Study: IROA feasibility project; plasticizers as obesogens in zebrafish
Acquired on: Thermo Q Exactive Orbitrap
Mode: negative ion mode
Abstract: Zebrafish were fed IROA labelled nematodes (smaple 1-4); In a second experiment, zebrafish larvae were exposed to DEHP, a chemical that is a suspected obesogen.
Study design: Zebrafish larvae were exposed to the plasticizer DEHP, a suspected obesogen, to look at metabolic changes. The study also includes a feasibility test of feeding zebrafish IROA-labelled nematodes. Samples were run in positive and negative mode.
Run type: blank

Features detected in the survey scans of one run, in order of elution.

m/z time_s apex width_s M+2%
308.915 303 4.5e3 6 -
157.979 303 5.0e3 3 -
180.900 303 5.4e3 9 -
222.947 304 1.1e4 1 -
133.014 304 9.5e3 7 -
89.077 304 3.0e4 1 -
248.960 304 6.8e3 3 -
184.970 305 4.6e3 6 -
238.878 305 9.9e3 3 -
374.913 305 7.7e3 6 -
307.928 305 1.7e4 10 -
98.024 305 4.5e3 5 -
180.999 305 4.5e3 1 -
100.988 306 3.3e4 7 -
114.019 306 4.8e3 4 -
146.946 306 1.2e4 4 -
94.980 306 5.1e3 5 -
290.947 306 9.0e3 3 -
216.939 307 5.5e3 2 -
178.977 307 4.9e3 8 -
215.009 307 9.9e3 5 -
328.907 307 9.1e3 6 -
146.946 307 1.3e4 2 -
530.880 307 1.2e4 3 -
219.893 307 5.0e3 4 -
132.995 308 1.1e4 3 -
138.965 308 1.0e4 1 -
140.986 308 5.0e3 3 -
162.989 308 4.8e3 1 -
330.922 308 4.7e3 3 -
111.973 308 8.2e3 8 -
132.030 308 5.1e3 4 -
144.976 308 1.1e4 1 -
91.995 308 4.7e3 2 -
340.937 308 5.5e3 10 -
160.918 309 1.1e4 3 -
440.885 309 5.0e3 2 -
208.917 310 9.1e3 3 -
231.978 310 9.0e3 1 -
100.988 310 3.0e4 4 -
259.876 310 1.8e4 6 -
284.918 310 1.4e4 1 -
164.957 310 1.2e4 2 -
104.953 310 9.0e3 12 -
89.076 310 3.1e4 2 -
88.901 310 2.0e4 4 -
258.916 310 5.5e3 2 -
146.946 310 1.3e4 3 -
162.988 310 4.9e3 2 -
231.932 310 4.6e3 9 -
150.963 311 7.4e3 3 -
290.948 311 5.7e3 9 -
306.944 311 5.0e3 2 -
78.958 312 1.3e4 2 -
89.024 312 1.6e4 9 -
219.893 312 5.7e3 4 -
256.902 313 5.7e3 19 -
103.003 313 4.7e3 2 -
298.916 313 1.3e4 1 -
162.982 313 1.3e4 4 -
226.928 313 4.8e3 3 -
231.978 313 4.9e3 5 -
308.930 314 8.4e3 1 -
184.970 314 4.6e3 2 -
440.885 314 5.3e3 4 -
424.921 314 1.7e4 5 -
146.946 314 9.1e3 2 -
100.988 314 2.6e4 2 -
530.879 315 1.1e4 3 -
92.007 315 3.1e4 11 -
178.958 315 9.6e3 9 -
320.886 315 5.1e3 2 -
263.939 315 5.0e3 4 -
330.922 315 4.6e3 3 -
132.868 315 4.8e3 5 -
306.944 315 5.0e3 3 -
248.960 316 1.0e4 1 -
100.988 316 3.0e4 2 -
340.937 316 5.6e3 7 -
259.875 316 1.4e4 3 -
178.977 316 5.2e3 3 -
198.894 317 9.5e3 1 -
254.884 317 5.3e3 7 -
166.924 317 8.4e3 4 -
180.899 317 5.0e3 12 -
140.986 317 8.9e3 3 -
180.999 318 4.6e3 2 -
238.878 318 1.1e4 3 -
144.945 318 5.2e3 2 -
330.923 319 5.6e3 2 -
158.978 319 1.4e4 5 -
100.988 319 3.6e4 5 -
328.907 319 1.1e4 1 -
248.960 319 1.1e4 2 -
150.962 319 1.0e4 3 -
224.963 319 9.7e3 3 -
222.936 319 5.6e3 5 -
440.884 320 9.0e3 2 -
93.008 320 1.8e4 4 -
121.030 320 9.1e3 8 -
115.015 320 4.8e3 4 -
148.954 321 1.0e4 2 -
256.901 321 9.5e3 2 -
111.973 321 5.6e3 9 -
219.893 321 9.5e3 1 -
198.894 321 5.3e3 4 -
254.884 321 5.9e3 3 -
114.019 321 5.1e3 4 -
83.024 322 4.5e3 5 -
256.955 322 1.5e4 2 -
140.986 322 9.5e3 2 -
94.980 322 5.0e3 2 -
178.977 323 5.8e3 4 -
204.980 323 1.6e4 11 -
340.938 323 9.4e3 2 -
90.980 323 5.1e3 3 -
330.923 324 5.5e3 1 -
268.953 325 1.2e4 1 -
221.941 325 1.1e4 3 -
246.970 325 1.1e4 1 -
162.988 325 5.3e3 5 -
318.828 325 4.5e3 1 -
222.936 326 5.6e3 14 -
94.980 326 5.3e3 3 -
208.917 326 5.0e3 3 -
259.876 327 1.4e4 2 -
89.077 327 2.4e4 4 -
88.901 327 2.3e4 4 -
98.024 327 5.1e3 4 -
238.878 328 9.4e3 4 -
178.958 328 5.7e3 7 -
198.894 328 4.6e3 7 -
340.937 328 5.1e3 3 -
312.895 328 1.3e4 1 -
118.994 328 5.1e3 2 -
256.901 328 1.0e4 1 -
246.944 328 5.9e3 3 -
290.948 329 1.1e4 3 -
178.884 329 5.2e3 2 -
231.932 329 4.9e3 3 -
208.946 329 1.0e4 3 -
100.985 329 9.8e3 1 -
92.007 329 3.0e4 8 -
306.944 329 4.8e3 5 -
98.024 330 4.5e3 1 -
184.970 330 9.5e3 1 -
216.939 330 4.9e3 6 -
259.876 330 1.4e4 2 -
298.916 331 9.5e3 3 -
148.025 332 5.3e3 15 -
231.978 332 5.1e3 5 -
256.901 332 4.6e3 2 -
88.901 332 3.2e4 3 -
146.946 332 1.8e4 2 -
152.978 332 1.4e4 3 -
160.918 332 1.1e4 1 -
166.924 332 8.0e3 3 -
144.923 332 1.6e4 1 -
344.880 332 1.3e4 2 -
238.878 332 6.5e3 3 -
178.884 332 4.9e3 6 -
202.970 333 9.8e3 3 -
424.920 333 1.6e4 1 -
440.885 333 4.5e3 3 -
204.980 333 1.8e4 8 -
103.999 333 4.7e3 3 -
219.893 333 5.3e3 8 -
100.988 334 2.8e4 1 -
115.999 334 7.9e3 2 -
222.947 334 8.2e3 3 -
180.899 334 5.4e3 3 -
307.928 335 1.7e4 13 -
254.884 335 8.1e3 4 -
100.988 336 3.5e4 6 -
246.970 336 5.1e3 8 -
284.918 337 1.2e4 3 -
220.949 337 4.7e3 2 -
374.912 337 9.2e3 2 -
222.936 337 5.1e3 2 -
146.946 338 1.0e4 2 -
340.937 338 4.6e3 4 -
176.961 338 4.6e3 4 -
258.916 338 9.2e3 3 -
178.958 338 5.2e3 7 -
231.978 338 5.1e3 6 -
259.876 338 1.0e4 1 -
308.915 338 4.5e3 4 -
144.923 338 1.4e4 12 -
256.901 338 9.2e3 4 -
78.958 339 1.0e4 1 -
184.970 339 4.4e3 2 -
92.007 340 3.1e4 11 -
263.939 340 5.3e3 2 -
178.977 340 4.6e3 5 -
111.973 341 8.1e3 5 -
132.868 341 4.6e3 3 -
246.944 341 8.3e3 22 -
208.947 342 7.9e3 4 -
220.949 342 4.6e3 4 -
231.931 342 8.8e3 3 -
238.878 343 9.1e3 3 -
180.900 343 8.3e3 3 -
157.979 343 8.3e3 1 -
144.976 343 5.1e3 5 -
184.970 343 9.1e3 1 -
178.949 344 1.3e4 2 -
174.004 344 9.3e3 1 -
100.985 344 9.2e3 1 -
94.980 344 5.0e3 4 -
440.885 345 5.2e3 2 -
176.961 345 4.7e3 4 -
178.958 345 4.7e3 11 -
141.030 345 4.7e3 3 -
132.868 345 4.5e3 2 -
199.981 345 4.5e3 3 -
100.988 346 2.8e4 7 -
160.842 346 1.1e4 4 -
88.901 347 3.9e4 1 -
74.024 347 7.9e3 1 -
374.912 348 4.5e3 4 -
246.970 348 4.9e3 2 -
127.999 349 1.1e4 4 -
127.015 349 8.8e3 1 -
92.007 349 3.1e4 11 -
86.024 350 9.8e3 1 -
198.894 350 9.2e3 3 -
134.010 350 8.4e3 1 -
290.948 351 8.0e3 7 -
328.907 352 5.1e3 4 -
88.902 352 2.1e4 4 -
116.035 352 8.4e3 4 -
298.916 353 8.2e3 1 -
94.980 353 8.6e3 11 -
320.886 354 7.9e3 5 -
97.040 354 9.4e3 1 -
440.886 354 8.5e3 5 -
92.007 355 3.4e4 6 -
254.884 355 4.5e3 6 -
127.999 356 1.3e4 2 -
102.948 356 1.1e4 5 -
148.943 356 7.7e3 1 -
374.912 356 4.6e3 8 -
115.015 356 1.2e4 5 -
82.971 357 1.1e4 2 -
269.856 358 7.6e3 1 -
88.901 358 3.2e4 3 -
222.936 358 4.5e3 5 -
89.076 359 3.5e4 2 -
312.895 359 8.7e3 2 -
111.973 359 4.5e3 2 -
100.988 359 2.0e4 15 -
219.893 359 1.1e4 1 -
530.879 359 9.3e3 4 -
100.985 360 7.4e3 16 -
176.020 360 4.6e3 2 -
144.944 361 4.6e3 8 -
73.996 362 1.0e4 1 -
103.999 362 9.9e3 2 -
105.019 363 7.5e3 2 -
101.007 364 1.6e4 10 -
127.999 364 1.5e4 4 -
328.908 364 7.0e3 3 -
103.014 364 2.9e4 24 -
89.075 365 3.8e4 2 -
334.921 365 1.4e4 2 -
171.041 365 3.6e4 2 -
146.946 365 3.2e4 1 -
187.036 365 3.0e4 1 -
155.010 365 2.8e4 3 -
158.009 365 2.8e4 4 -
152.978 365 2.6e4 4 -
215.010 365 2.6e4 2 -
153.030 365 2.4e4 2 -
166.924 365 2.3e4 2 -
146.010 365 2.2e4 34 -
149.009 365 2.2e4 30 -
238.891 365 2.2e4 3 -
201.015 365 2.1e4 1 -
202.970 365 2.1e4 1 -
199.981 365 2.1e4 4 -
115.999 365 2.1e4 54 -
155.991 365 2.1e4 1 -
240.910 365 2.0e4 1 -
144.923 365 1.9e4 4 -
170.941 365 1.8e4 1 -
211.981 365 1.8e4 2 -
180.900 365 1.8e4 1 -
224.963 365 1.8e4 1 -
202.941 365 1.8e4 4 -
160.917 365 1.7e4 1 -
231.026 365 1.7e4 1 -
174.004 365 1.7e4 3 -
208.947 365 1.6e4 1 -
232.974 365 1.6e4 2 -
172.970 365 1.6e4 3 -
178.976 365 1.6e4 2 -
155.046 365 1.5e4 1 -
242.042 365 1.5e4 1 -
148.955 365 1.4e4 1 -
184.970 365 1.4e4 2 -
143.046 365 1.4e4 2 -
215.031 365 1.4e4 2 -
138.965 365 1.4e4 2 -
176.961 365 1.3e4 1 -
178.958 365 1.3e4 1 -
140.986 365 1.3e4 3 -
222.947 365 1.3e4 2 -
168.041 365 1.2e4 2 -
256.955 365 1.1e4 1 -
246.944 365 1.1e4 3 -
185.020 365 1.1e4 1 -
178.884 365 1.0e4 1 -
197.941 365 1.0e4 1 -
320.887 365 9.8e3 2 -
221.940 365 9.7e3 2 -
256.901 365 9.7e3 1 -
162.004 365 9.4e3 1 -
134.865 365 9.1e3 1 -
164.836 365 9.1e3 2 -
159.041 365 9.1e3 2 -
157.979 365 8.5e3 2 -
261.951 365 8.4e3 2 -
222.936 365 7.9e3 3 -
150.963 365 7.7e3 3 -
148.944 365 7.5e3 5 -
144.992 365 7.3e3 2 -
196.941 365 4.8e3 4 -
136.932 365 4.7e3 10 -
530.880 366 4.6e3 9 -
440.887 366 6.7e3 7 -
80.974 366 2.1e4 112 -
308.915 367 9.3e3 2 -
198.894 367 1.2e4 4 -
208.917 368 7.5e3 2 -
89.077 368 9.1e3 3 -
86.007 369 1.1e4 6 -
308.915 369 6.6e3 2 -
307.928 370 9.2e3 4 -
231.025 370 9.9e3 2 -
100.985 370 7.6e3 3 -
238.878 371 8.7e3 2 -
316.947 371 4.5e3 3 -
215.031 371 9.1e3 3 -
128.035 371 9.0e3 1 -
170.942 372 9.9e3 4 -
156.962 373 8.6e3 3 -
100.987 373 1.3e4 2 -
133.014 374 1.6e4 44 -
114.990 374 6.6e3 6 -
112.989 374 6.8e3 3 -
286.933 374 7.0e3 3 -
222.936 374 6.9e3 2 -
100.988 375 1.5e4 12 -
136.910 375 8.4e3 2 -
123.902 376 5.5e3 7 -
73.996 377 8.1e3 2 -
219.893 377 9.8e3 3 -
127.999 377 9.1e3 4 -
103.014 378 2.7e4 12 -
530.879 378 6.4e3 3 -
94.004 379 5.7e3 5 -
134.009 379 5.8e3 22 -
198.894 379 7.1e3 6 -
196.941 379 5.9e3 6 -
173.020 380 6.5e3 6 -
378.919 380 7.3e3 2 -
90.019 380 6.5e3 3 -
208.917 380 7.4e3 1 -
88.040 380 4.7e3 2 -
112.004 381 3.7e4 62 -
169.026 381 2.3e4 55 -
139.015 381 1.8e4 55 -
160.025 381 1.3e4 14 -
178.957 381 6.7e3 2 -
117.030 381 6.2e3 3 -
157.025 381 3.9e4 54 -
144.030 381 2.5e4 10 -
142.014 381 1.9e4 45 -
178.977 381 1.3e4 2 -
170.942 381 1.2e4 3 -
164.836 381 1.1e4 3 -
146.046 381 8.7e3 3 -
172.970 381 8.7e3 3 -
334.921 381 8.2e3 3 -
140.980 381 7.7e3 2 -
185.020 381 7.6e3 4 -
137.981 381 7.6e3 1 -
178.884 381 7.1e3 1 -
170.057 381 6.9e3 3 -
204.015 381 6.6e3 2 -
138.965 381 6.5e3 4 -
222.947 381 6.3e3 6 -
132.030 381 3.4e4 77 -
231.956 381 8.0e3 2 -
150.031 381 7.3e3 1 -
88.901 381 1.3e4 3 -
272.052 381 6.7e3 2 -
194.057 382 6.5e3 3 -
115.051 382 6.3e3 5 -
112.989 382 1.0e4 1 -
